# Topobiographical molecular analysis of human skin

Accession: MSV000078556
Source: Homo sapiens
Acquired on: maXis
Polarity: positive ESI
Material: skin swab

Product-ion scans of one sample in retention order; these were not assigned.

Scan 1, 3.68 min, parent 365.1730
363.2146	29
363.1806	52
346.2227	22
345.2256	39
309.1321	14
243.0975	31
217.1431	35
195.0982	100
179.0038	14
178.0554	14
173.1210	23
167.0704	16
165.0912	21
105.0324	14

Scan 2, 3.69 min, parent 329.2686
309.2009	8
297.1997	9
293.1684	8
291.1905	11
287.1243	7
279.1935	24
244.0904	9
243.1284	7
228.0912	8
223.1319	11
149.0589	100
142.0793	8
109.0653	11
105.0325	37

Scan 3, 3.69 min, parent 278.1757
265.0942	12
247.0826	21
229.0739	20
211.0648	18
210.0985	25
203.0940	13
201.0957	44
200.0887	10
185.0866	12
173.1170	15
156.1097	28
155.1057	100
129.0209	11
119.0856	10

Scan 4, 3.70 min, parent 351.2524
349.1984	100
349.1592	42
331.1562	16
317.2158	22
272.0937	16
263.0947	43
229.0718	22
219.1220	17
217.1194	17
207.0642	17
169.0874	16
167.1044	16
155.1065	23
119.0854	22

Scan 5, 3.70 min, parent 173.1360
156.1092	13
155.1059	100
138.0981	7
137.0967	53
135.0777	7
127.1112	11
119.0838	16
113.0617	8
109.1011	20
101.0582	5
99.0448	7
96.0878	9
95.0855	27
93.0698	4

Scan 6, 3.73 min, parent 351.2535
349.1986	100
349.1609	41
333.1772	8
317.2079	10
315.2022	11
215.0474	7
211.1329	38
207.1367	12
205.1248	8
192.1127	8
182.9677	8
153.0902	16
107.0859	8
105.0386	7

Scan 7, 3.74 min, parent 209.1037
200.0861	10
181.0820	11
178.0634	15
177.0542	12
173.1305	13
151.1118	13
149.1340	10
149.0584	100
143.9935	11
125.0924	10
121.1000	13
117.0388	11
112.9645	10
105.0327	48

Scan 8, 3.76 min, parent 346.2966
312.2236	38
311.2219	100
309.1682	15
294.2148	17
293.2111	79
275.1984	21
211.1690	54
195.0642	15
193.1587	25
164.0804	20
155.1065	31
127.1122	13
109.1004	16
105.0332	14

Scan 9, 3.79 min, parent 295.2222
293.1721	61
277.1781	17
275.2045	18
210.1205	29
209.1173	100
197.1159	17
193.1596	14
191.1055	34
181.1222	18
155.1061	32
125.0947	16
121.0978	14
119.0824	17
105.0706	17

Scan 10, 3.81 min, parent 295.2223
293.1719	22
277.1781	12
259.1654	8
210.1200	10
209.1163	100
197.1167	9
191.1059	11
183.1385	7
181.1227	11
179.1090	7
173.1315	9
155.1082	11
121.0999	8
105.0716	8

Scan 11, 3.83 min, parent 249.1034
231.0565	18
218.0534	23
217.0496	100
201.0208	15
190.0619	19
189.0546	29
173.0598	45
158.0358	18
155.0621	14
146.0673	15
146.0362	22
145.0617	44
129.0338	17
103.0538	15

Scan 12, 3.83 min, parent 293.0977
291.1548	8
277.0598	9
276.0600	21
275.1934	7
275.0550	100
259.0208	6
217.0521	11
209.1160	6
207.1070	5
207.0340	10
189.0512	10
158.0365	10
127.1133	5
105.0358	6

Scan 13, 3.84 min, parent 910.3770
470.1087	11
469.1117	32
448.1318	20
447.1283	100
385.1270	21
293.0674	24
250.0770	12
249.0756	56
218.0521	10
217.0485	38
190.0627	39
189.0551	17
173.0599	10
145.0643	17

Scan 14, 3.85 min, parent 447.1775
385.1276	30
383.1134	22
332.1222	23
331.1172	95
251.1614	50
250.0786	19
249.0751	82
217.0493	100
205.0859	21
190.0617	47
173.0586	34
145.0671	25
117.0688	29
115.0534	27

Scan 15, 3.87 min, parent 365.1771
363.2164	100
363.1760	46
347.1941	32
345.1768	20
335.1881	20
289.1383	30
277.1495	19
267.1614	19
266.0977	23
203.0528	19
146.0982	19
123.1146	20
121.0278	20
91.0523	20

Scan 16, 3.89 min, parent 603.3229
600.5396	3
422.1642	3
367.1678	6
367.1411	5
366.1388	22
365.1895	4
365.1366	100
363.1821	3
293.0466	3
289.1896	3
271.1810	3
261.1109	11
209.0515	3
182.9918	3

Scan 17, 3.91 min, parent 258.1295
248.1138	11
241.1383	21
240.1281	11
239.1270	55
237.2157	10
237.1208	12
225.1536	14
164.0764	49
163.0760	100
133.0880	10
125.0968	12
113.1357	12
109.0994	10
105.0327	93

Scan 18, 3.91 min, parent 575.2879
501.2995	11
366.1351	9
365.2253	12
365.1352	34
338.1116	40
337.1034	100
335.1804	8
293.1897	9
282.1799	10
262.1124	11
261.1081	34
233.1544	9
233.0786	12
191.1438	9

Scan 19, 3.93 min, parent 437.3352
435.2722	81
435.2350	100
419.2610	31
322.1908	22
321.1668	27
319.1645	22
240.1308	24
215.1436	22
197.8957	22
125.0991	22
123.0418	32
119.9715	20
108.0553	20
91.0523	21

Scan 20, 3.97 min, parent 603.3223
603.3269	5
434.2389	4
405.2084	4
367.1390	6
366.1372	21
365.1808	4
365.1358	100
291.2252	4
291.1792	4
277.0749	5
262.1062	5
261.1102	26
204.1335	4
176.0922	4

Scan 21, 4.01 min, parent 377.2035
375.2126	15
375.1856	17
375.1364	7
341.1952	8
313.0964	11
295.0809	7
258.1005	100
257.0717	7
209.1694	7
195.1195	7
191.0524	10
160.9907	8
115.0065	8
105.0355	9

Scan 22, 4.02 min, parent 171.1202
153.0891	13
135.0799	24
131.1055	36
129.0556	15
125.0964	57
115.0396	46
111.0789	14
111.0430	71
109.1015	12
108.0868	17
107.0858	100
101.0237	63
99.0435	34
97.0271	12

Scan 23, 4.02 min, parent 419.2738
417.2177	16
402.2158	22
401.2162	100
384.2109	12
383.2050	25
245.1379	50
232.1278	12
231.1227	44
227.1267	59
213.1128	26
181.0500	10
171.1022	12
153.0919	9
124.0473	12

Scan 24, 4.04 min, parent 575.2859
573.3486	3
530.2155	4
358.0872	4
340.0666	7
339.7206	3
338.1063	20
337.1037	100
335.1800	9
262.1122	4
261.1089	37
261.0302	3
207.1358	3
160.9923	3
133.0973	4

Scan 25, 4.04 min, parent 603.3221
531.3286	3
508.2622	3
367.1425	10
366.1390	20
365.2006	3
365.1365	100
363.2145	5
358.1774	3
348.9511	3
289.1425	4
267.1561	3
262.1159	5
261.1100	22
205.1291	4

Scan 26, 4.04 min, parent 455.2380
453.2382	45
453.2062	64
452.2729	56
438.1883	50
351.1942	44
334.0534	50
287.1378	42
261.1074	100
249.1548	40
192.0906	45
177.0699	40
176.0739	47
127.0801	44
123.0462	40

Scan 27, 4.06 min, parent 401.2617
387.2368	52
383.2083	89
295.0822	52
265.1806	36
245.1337	40
227.1264	69
213.1110	90
193.1225	41
189.1108	54
175.0930	43
171.0994	100
163.0745	47
157.0862	72
125.0942	42

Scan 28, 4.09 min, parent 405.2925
388.2397	25
387.2354	100
370.2267	11
369.2280	35
288.1289	14
246.1394	28
245.1391	76
227.1272	68
218.1467	18
217.1429	89
213.1141	10
189.1111	34
171.1029	26
125.0960	19

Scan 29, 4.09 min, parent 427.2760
425.2384	73
395.2730	57
395.2437	55
310.1161	98
279.2384	59
256.1066	51
232.1203	51
218.1048	49
165.0553	53
161.0972	59
151.1100	100
125.0523	61
117.0688	51
94.0416	47

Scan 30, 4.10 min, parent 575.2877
521.3480	4
489.2761	4
367.2112	6
366.1366	4
365.1388	9
338.1089	20
337.1032	100
333.1634	4
313.1052	4
262.1118	6
261.1094	56
197.0099	6
177.0936	4
175.1042	6

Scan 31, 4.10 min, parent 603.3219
482.2911	4
429.2602	4
368.1555	6
367.2020	4
367.1423	9
366.1382	28
365.1356	100
363.1825	4
289.1389	4
261.1083	20
169.0770	4
146.1029	4
133.1018	4
93.0705	4

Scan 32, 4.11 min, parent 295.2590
293.1699	25
278.2234	22
277.2165	100
259.2035	25
231.2115	24
192.1180	17
175.1470	18
165.1261	18
163.1110	17
151.1128	26
147.1134	16
137.0958	16
135.1164	18
125.0963	25

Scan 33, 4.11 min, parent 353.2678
351.2132	100
335.2160	22
239.1271	20
223.1308	26
221.1484	20
214.0599	21
208.1297	20
185.1145	20
161.0921	23
138.9401	20
137.0623	21
135.1163	20
129.0682	21
125.0456	21

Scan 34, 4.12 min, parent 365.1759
363.1761	100
345.2466	32
319.1570	42
317.2065	30
261.1423	32
249.1420	42
248.1137	38
245.0448	30
233.1148	30
225.1101	36
203.0639	33
193.0450	29
147.1115	30
133.1247	30

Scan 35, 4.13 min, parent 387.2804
385.2238	15
370.2262	22
369.2244	38
351.2202	18
273.1817	14
245.1360	21
227.1271	58
222.1073	15
211.1292	21
199.1350	51
189.1113	62
171.1013	100
143.1043	26
125.0953	61

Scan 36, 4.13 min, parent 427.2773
425.2493	54
425.2097	100
409.2637	22
407.2368	23
395.2474	22
390.2361	22
377.2362	22
365.1490	20
320.1630	24
287.1004	27
275.1348	19
274.1355	21
223.1329	22
143.1024	22

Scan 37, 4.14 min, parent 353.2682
351.2162	100
259.1701	24
250.0434	24
247.1250	28
201.0207	27
199.1392	23
194.0934	25
177.1306	25
173.1261	27
169.0666	25
160.9829	25
135.0782	24
123.0791	38
95.0798	27

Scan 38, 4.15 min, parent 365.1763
363.2225	100
345.2505	52
330.2377	52
296.1486	48
273.1326	52
251.2050	54
244.1009	56
209.1147	54
166.0966	54
163.1139	50
154.0917	52
149.0608	54
135.1118	48
121.0627	54

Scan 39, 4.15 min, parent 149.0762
147.1237	13
147.0465	10
142.0603	9
130.0096	15
124.0561	12
120.0890	11
105.1017	11
105.0342	100

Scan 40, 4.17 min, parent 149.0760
147.0466	16
132.0009	24
130.0071	14
129.0390	18
122.1063	14
109.0994	15
109.0662	13
107.0882	19
105.0692	23
105.0327	100

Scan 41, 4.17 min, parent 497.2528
495.3265	4
495.2797	10
470.1262	4
463.3116	4
443.3084	5
337.1000	6
262.1108	29
261.1090	100
233.0853	4
195.1142	4
189.1261	4
176.0607	4
155.0731	4
105.0718	4

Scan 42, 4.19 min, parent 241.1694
239.1027	6
235.1350	6
203.0980	6
176.0686	8
174.0614	6
173.0399	6
165.0846	6
164.0768	38
163.0755	100
159.0798	8
156.1395	7
123.0506	6
106.0378	17
105.0326	74

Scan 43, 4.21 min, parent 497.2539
495.2590	7
494.2758	5
461.3232	5
439.1810	5
437.1826	7
377.1512	5
301.0960	6
295.1519	6
262.1131	13
261.1095	100
259.0930	22
197.0211	7
185.0794	5
119.0824	6

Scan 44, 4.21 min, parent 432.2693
413.2208	13
399.2284	12
397.2240	10
296.1517	11
295.1521	56
245.0667	8
237.1378	7
236.1357	17
235.1314	100
228.1272	8
209.1165	8
175.1092	18
146.0686	10
105.0687	13

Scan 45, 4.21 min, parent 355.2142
353.2285	18
353.1928	9
295.1526	16
241.1051	9
236.1367	17
235.1334	100
229.0229	9
199.1422	10
176.1199	9
175.1105	30
142.0777	12
129.0712	20
117.0689	9
107.0853	14

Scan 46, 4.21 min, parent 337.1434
335.1876	100
326.6705	51
292.1794	84
252.1165	59
245.1352	57
236.1185	51
235.1052	61
221.0972	59
216.0865	55
210.1165	55
209.0831	51
179.0649	51
153.0889	53
123.0461	51

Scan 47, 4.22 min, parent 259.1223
257.0990	69
249.1108	74
246.1199	71
243.0850	74
236.1010	89
217.0403	71
187.0239	80
177.1625	89
171.1022	77
164.0787	89
163.0665	74
155.1176	100
125.0991	69
95.0140	80

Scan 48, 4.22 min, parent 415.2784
412.7079	13
398.2287	17
397.2239	60
379.2481	17
303.0819	15
261.1085	20
240.1080	11
228.1332	43
227.1270	100
189.1126	17
171.1010	50
125.0987	22
105.0365	11
97.1009	18

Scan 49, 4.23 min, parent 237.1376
227.0613	6
209.0515	5
204.0739	5
189.0441	7
179.1102	5
179.0018	5
164.0787	13
163.0752	100
143.0051	4
125.0921	6
115.0736	21
106.0332	6
105.0325	51
97.0656	9

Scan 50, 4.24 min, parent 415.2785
398.2234	11
397.2225	25
296.0963	10
261.1088	34
245.1454	11
228.1304	34
227.1263	100
209.1125	10
190.1203	10
189.1104	48
172.1031	11
171.1017	89
143.1071	9
125.0965	38

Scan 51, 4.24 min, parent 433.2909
416.2366	16
415.2327	51
398.2235	6
397.2216	19
246.1405	14
245.1376	100
228.1302	5
227.1280	65
189.1102	7
171.1017	9
143.0598	2
125.0964	4
107.0838	4
97.0992	5

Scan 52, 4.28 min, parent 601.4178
366.1986	5
366.1393	9
365.1358	56
357.2071	5
305.1657	4
284.1717	22
283.1686	100
262.1169	5
261.1086	12
189.1268	17
147.0784	5
133.0680	5
108.0525	4
107.0491	48

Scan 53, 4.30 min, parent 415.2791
398.2264	12
397.2209	31
261.1092	12
235.1341	15
228.1313	19
227.1284	100
209.1135	5
189.1107	33
175.1107	10
171.1016	60
153.0919	7
143.1055	13
125.0957	27
107.0872	6

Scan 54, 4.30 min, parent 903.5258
475.1840	8
473.1943	6
472.1959	16
472.0808	6
471.1894	100
319.1028	6
301.0955	21
284.0968	6
283.0836	10
263.0830	12
245.1367	10
245.0674	31
227.0606	25
173.1288	6

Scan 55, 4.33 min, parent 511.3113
509.3021	25
509.2646	41
489.3068	21
364.2098	29
363.2025	100
345.1964	45
328.1910	22
327.1848	33
283.1491	23
261.1064	22
237.1010	23
219.0902	24
203.1432	24
183.0686	21

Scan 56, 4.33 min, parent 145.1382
143.1048	12
143.0834	12
134.0300	16
130.0050	12
127.1152	13
117.0902	100
117.0663	10
115.0742	30
109.0990	20
104.0758	11
104.0059	12
103.0752	78
97.0988	11

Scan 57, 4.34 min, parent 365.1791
363.2063	100
349.1643	19
345.1932	19
334.2201	14
332.2023	14
326.1279	14
319.1676	15
243.1012	16
223.1438	14
191.0942	14
175.1515	14
174.0508	15
141.0927	14
97.0628	15

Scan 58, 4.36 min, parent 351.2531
349.2303	100
349.1973	100
333.2474	71
297.1824	74
283.0991	77
273.2214	84
247.0659	81
207.1386	71
196.1417	84
191.0943	77
157.0850	71
134.1084	68
127.0748	68
125.0924	87

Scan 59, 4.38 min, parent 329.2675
311.2196	9
293.2090	28
275.2007	17
250.1003	9
211.1283	12
209.1192	9
167.1112	8
157.1230	20
155.1082	17
149.0599	100
122.1077	9
121.1043	12
115.1131	8
105.0329	28

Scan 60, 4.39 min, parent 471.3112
454.2465	24
453.2488	34
435.2645	35
283.1521	54
270.1768	24
262.1191	48
261.1069	100
258.0960	25
233.0815	44
227.1267	81
209.1162	33
197.1161	27
145.0666	41
111.0434	25

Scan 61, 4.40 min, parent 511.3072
509.2715	100
457.1995	65
443.2866	73
358.1546	58
285.1045	73
267.0982	58
261.1115	100
227.1253	71
208.1126	56
183.1048	88
177.0947	56
152.9536	58
125.1018	56
107.0532	65

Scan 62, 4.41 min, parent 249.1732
247.1304	100
242.9114	17
233.1180	31
230.1104	16
213.0112	16
200.0832	16
199.1001	16
178.1323	16
171.0892	16
125.0902	15
109.1056	17
109.0663	16
105.9677	15
95.0857	16

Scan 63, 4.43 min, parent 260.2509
245.1632	16
242.1033	19
227.1679	19
221.1574	17
205.0862	17
199.1709	87
174.8545	19
163.1147	20
163.0208	17
140.0719	20
113.0617	16
107.0864	18
106.0852	100
97.1048	21

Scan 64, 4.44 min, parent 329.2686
312.2256	13
311.2319	12
309.7126	13
293.2099	17
291.1965	14
275.1946	14
242.0724	12
197.0518	11
193.1529	17
157.1248	19
149.0594	100
141.0692	15
116.0600	10
105.0322	23

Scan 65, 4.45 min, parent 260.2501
242.2201	7
242.0973	6
237.1240	5
200.1733	13
199.1697	50
191.0614	6
186.0681	5
155.1400	5
153.0643	5
141.0692	5
126.0929	4
111.0833	4
107.0908	9
106.0857	100

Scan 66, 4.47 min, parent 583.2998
581.3535	100
581.2758	30
581.2316	41
580.3519	54
580.2504	29
569.3090	31
524.2132	61
420.8865	32
343.1921	32
337.1028	56
323.1812	29
227.1252	39
213.1301	31
143.0827	41

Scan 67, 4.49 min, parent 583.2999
583.3041	74
581.3634	100
581.2125	46
580.3492	63
565.3032	36
551.3140	37
523.2228	54
481.6973	35
465.2669	35
337.0989	67
267.1570	46
257.1352	36
199.0635	38
128.0611	58

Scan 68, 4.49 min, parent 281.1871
279.1121	15
263.1410	18
239.1048	26
225.0905	43
213.0895	18
211.0728	100
147.0802	16
134.0667	19
133.0641	27
129.0681	26
123.0425	17
117.0713	24
115.0533	17
107.0477	49

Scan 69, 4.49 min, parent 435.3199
433.2588	100
417.2550	31
399.2837	54
399.2360	47
373.1939	29
310.1604	29
270.1407	34
262.9865	33
261.1069	45
229.1512	31
199.0046	38
169.0330	32
154.0521	31
113.0637	31

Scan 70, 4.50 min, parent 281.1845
239.1033	47
225.0894	30
213.0886	30
212.0785	23
211.0759	81
187.1109	41
147.0812	20
133.0649	100
131.0871	18
123.0432	22
121.0627	17
117.0697	33
109.0254	22
107.0487	61

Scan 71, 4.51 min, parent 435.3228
433.2493	100
403.2386	51
401.2728	34
399.2319	66
397.2270	43
282.1631	37
259.1735	38
245.1385	63
242.1342	30
229.1436	94
227.1271	61
215.1447	32
179.1101	37
149.1320	32

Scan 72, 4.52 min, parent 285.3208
283.2565	7
275.1638	7
265.1384	7
255.0674	7
254.1316	8
249.1880	11
241.2357	23
240.2333	100
213.0810	8
205.1646	8
189.0933	7
188.1104	7
134.0987	7
120.9731	7

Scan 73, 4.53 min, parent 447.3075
445.2608	8
430.2522	26
429.2480	100
412.2406	19
411.2354	25
259.1542	16
245.1364	23
241.1433	28
227.1286	26
203.1181	9
149.0598	27
149.0217	9
125.0958	11
105.0327	9

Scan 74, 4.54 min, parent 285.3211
261.0462	4
249.1234	4
242.2321	6
241.2350	17
240.2322	100
240.2044	5
239.0659	4
168.0936	4
158.1309	4
113.0604	3
106.0804	4
105.0345	3
103.0047	3
99.8929	3

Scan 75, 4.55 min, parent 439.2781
437.2539	83
437.2224	79
425.2483	100
420.2344	67
385.2701	79
261.1541	79
243.0603	64
240.1399	71
227.1344	93
197.0113	60
184.0698	62
172.9929	64
157.0975	69
95.0876	62

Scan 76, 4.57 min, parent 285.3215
250.1600	11
241.2367	19
240.2307	100
201.1985	15
197.1562	11
191.1191	12
160.9964	11
154.9196	12
139.0762	10
129.9734	11
113.0528	11
106.0877	18
85.9910	11
85.9670	10

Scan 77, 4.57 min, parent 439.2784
437.2834	57
437.2454	78
436.2783	100
244.0314	38
241.0281	38
220.1209	38
217.1546	38
199.0188	44
171.0996	49
163.0716	35
139.0410	54
134.1015	37
107.0491	46
96.0829	38

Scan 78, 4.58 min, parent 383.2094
381.2179	59
381.1834	39
381.1276	41
366.2006	34
324.1454	44
323.1403	100
307.1881	34
263.1227	32
191.1437	34
159.0773	35
153.0963	34
122.1084	32
121.1031	63
111.0790	39

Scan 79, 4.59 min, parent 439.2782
437.2820	61
437.2454	100
437.2076	65
407.2905	55
406.2566	48
322.1728	38
239.1519	38
238.0892	39
227.1283	36
173.0975	36
171.1022	41
149.0568	38
132.0511	39
105.0345	48

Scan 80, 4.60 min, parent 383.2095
381.2561	78
381.1979	59
367.2379	70
323.1510	100
263.1245	65
231.7388	61
193.0368	72
188.1130	59
177.1280	63
143.1120	61
141.0904	61
125.0946	65
121.1024	59
78.9597	72

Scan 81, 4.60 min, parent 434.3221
419.2729	25
399.2362	100
397.2824	24
378.2774	23
377.1530	21
341.1996	27
258.1310	21
245.1372	37
230.1532	20
229.1391	37
228.1291	35
227.1283	58
195.1169	20
105.0711	31

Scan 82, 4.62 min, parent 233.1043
231.1289	79
220.1192	76
213.1172	85
210.1194	71
202.1104	74
189.1289	91
179.0025	100
172.0763	68
171.0802	71
165.0197	71
157.0701	68
146.0574	68
142.0462	74
95.0838	79

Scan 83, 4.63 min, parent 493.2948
491.3051	100
475.2961	60
473.3616	64
459.3255	58
457.2783	82
371.1807	58
298.1263	54
263.1513	50
249.1312	74
234.1088	52
209.1529	52
207.1415	52
191.0999	50
135.1165	52

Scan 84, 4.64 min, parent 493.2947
491.2942	66
491.2565	100
358.0794	51
355.2108	51
336.6638	66
309.2195	51
261.1147	59
249.1094	55
247.1315	62
221.1190	59
201.1110	72
163.1089	53
125.0991	53
121.1021	57

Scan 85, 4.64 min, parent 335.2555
316.1842	60
300.2205	58
276.0880	60
237.1025	58
211.0975	51
205.1261	51
185.1336	53
171.1308	64
151.1028	58
150.0617	78
149.0563	100
106.0332	71
105.0339	87
91.0561	53

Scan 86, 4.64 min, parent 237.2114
228.1032	8
227.1257	8
208.0868	8
185.1011	8
175.1491	7
167.0795	10
166.0890	7
164.0800	11
163.0748	100
151.1160	14
139.0738	7
127.1120	7
119.0455	8
105.0334	66

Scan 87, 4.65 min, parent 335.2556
333.2089	39
301.1444	29
281.1889	29
237.1453	29
213.1419	29
202.0963	33
155.1038	29
150.0615	100
149.1054	29
149.0596	99
145.0485	30
125.0591	31
121.0890	28
112.9920	33

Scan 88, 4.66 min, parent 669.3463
667.3423	95
667.2654	88
447.5224	69
369.1677	74
365.1342	74
277.1064	71
227.1454	88
171.1100	83
171.0866	81
157.1022	74
154.0769	88
131.0852	100
119.0835	90
117.0680	71

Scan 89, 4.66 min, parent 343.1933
312.7326	8
307.2225	8
306.1889	8
259.1128	7
241.2382	7
240.2324	41
214.1037	8
195.0920	7
175.1122	7
164.0813	19
163.0745	100
156.8135	7
123.0925	7
105.0332	55

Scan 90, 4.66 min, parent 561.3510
559.3144	63
543.2745	52
419.2446	39
401.2228	41
387.2054	67
383.2249	41
374.1947	45
365.1342	100
337.1063	41
293.2081	51
263.1577	51
210.1223	41
153.0864	44
127.1197	39

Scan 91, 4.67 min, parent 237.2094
219.0985	10
210.1021	11
195.0365	10
192.1374	11
164.0779	14
163.0756	100
161.0645	10
159.1149	9
159.0447	9
154.0473	9
138.0511	9
107.0182	9
105.0334	84
95.0876	11
